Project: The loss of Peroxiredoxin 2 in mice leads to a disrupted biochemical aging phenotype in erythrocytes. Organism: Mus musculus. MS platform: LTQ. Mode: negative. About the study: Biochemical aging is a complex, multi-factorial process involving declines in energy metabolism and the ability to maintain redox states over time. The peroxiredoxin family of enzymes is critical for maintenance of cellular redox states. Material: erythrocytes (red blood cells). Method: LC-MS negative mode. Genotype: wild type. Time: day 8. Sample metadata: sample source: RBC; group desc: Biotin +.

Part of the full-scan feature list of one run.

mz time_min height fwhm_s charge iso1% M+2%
303.0 3.69 1.1e3 2 - - -
410.8 3.69 1.0e3 3 - - -
206.9 3.70 2.6e3 4 - - -
282.5 3.70 2.1e3 9 - - -
506.1 3.70 1.3e3 10 - - -
494.2 3.70 1.3e3 3 - - -
327.1 3.70 1.1e3 11 - - -
384.8 3.70 1.1e3 5 - - -
489.9 3.70 1.1e3 3 - - -
433.8 3.71 1.4e3 8 - - -
280.6 3.71 1.4e3 6 - - -
306.3 3.71 1.1e3 1 - - -
266.4 3.71 1.1e3 3 - - -
392.5 3.71 1.1e3 5 - - -
523.0 3.71 1.0e3 1 - - -
376.7 3.71 9.5e2 13 - - -
243.0 3.71 2.5e3 9 - - -
333.7 3.71 2.4e3 7 - - -
341.1 3.71 1.1e3 5 - - -
413.0 3.71 9.6e2 6 - - -
502.8 3.72 1.0e3 9 - - -
250.3 3.73 2.2e3 5 - - -
194.2 3.73 1.7e3 5 - - -
246.9 3.73 1.5e3 6 - - -
476.2 3.73 1.3e3 5 - - -
499.9 3.73 1.1e3 5 - - -
449.3 3.73 1.0e3 2 - - -
264.5 3.74 1.3e3 3 - - -
540.9 3.74 1.1e3 7 1 52 -
236.9 3.74 1.1e3 3 - - -
386.6 3.74 1.0e3 2 - - -
424.4 3.74 1.0e3 3 - - -
160.2 3.74 1.5e3 19 - - -
326.5 3.75 1.6e3 4 - - -
314.3 3.75 1.3e3 4 - - -
523.3 3.75 1.1e3 1 - - -
252.1 3.75 1.0e3 17 - - -
509.8 3.75 1.0e3 3 - - -
266.7 3.76 2.2e3 2 - - -
501.8 3.76 1.5e3 7 - - -
456.3 3.76 1.2e3 6 - - -
446.8 3.77 2.9e3 1 1 29 -
246.1 3.77 1.6e3 11 - - -
210.3 3.77 1.3e3 6 - - -
488.5 3.77 1.1e3 6 - - -
459.3 3.77 1.0e3 6 - - -
350.4 3.78 2.0e3 5 - - -
476.6 3.78 1.3e3 6 - - -
373.6 3.78 1.1e3 9 - - -
462.2 3.78 1.0e3 6 - - -
395.1 3.78 1.0e3 5 - - -
445.3 3.78 1.2e3 2 - - -
264.2 3.78 1.2e3 9 - - -
304.9 3.78 1.0e3 6 - - -
408.5 3.79 9.9e2 9 - - -
301.1 3.80 3.3e3 3 - - -
362.6 3.80 1.7e3 3 - - -
156.3 3.80 1.6e3 5 - - -
217.1 3.80 1.4e3 7 - - -
444.7 3.80 1.1e3 5 - - -
228.2 3.81 3.1e3 5 - - -
363.0 3.81 1.5e3 8 - - -
387.7 3.81 1.3e3 5 - - -
327.7 3.81 1.0e3 3 - - -
417.1 3.81 1.8e3 5 - - -
390.2 3.81 1.5e3 3 - - -
273.1 3.81 1.4e3 5 - - -
439.9 3.81 1.4e3 5 - - -
308.9 3.81 1.1e3 15 - - -
491.5 3.81 9.5e2 5 - - -
204.1 3.82 2.3e3 3 - - -
266.3 3.82 1.4e3 4 - - -
405.6 3.82 1.3e3 3 - - -
302.2 3.82 1.3e3 9 - - -
303.2 3.82 1.2e3 2 - - -
500.8 3.82 1.1e3 5 - - -
477.7 3.82 1.0e3 3 - - -
480.1 3.82 1.0e3 2 - - -
490.3 3.82 1.0e3 5 - - -
454.3 3.82 9.9e2 2 - - -
348.8 3.82 9.6e2 3 - - -
281.2 3.83 1.3e4 2 1 30 -
242.5 3.83 3.0e3 3 - - -
433.7 3.83 1.3e3 5 - - -
429.8 3.83 1.0e3 9 - - -
252.5 3.83 1.0e3 5 - - -
431.7 3.83 9.7e2 5 - - -
374.5 3.83 9.5e2 5 - - -
328.5 3.84 2.1e3 32 - - -
274.2 3.84 1.6e3 2 - - -
315.4 3.84 1.5e3 5 - - -
300.3 3.84 1.2e3 4 - - -
522.3 3.84 1.2e3 4 - - -
501.5 3.84 1.1e3 5 - - -
616.0 3.84 1.0e3 4 - - -
560.7 3.84 1.0e3 2 - - -
296.7 3.84 1.2e3 2 - - -
412.7 3.84 1.2e3 6 - - -
403.0 3.84 1.1e3 5 - - -
480.8 3.84 1.0e3 4 - - -
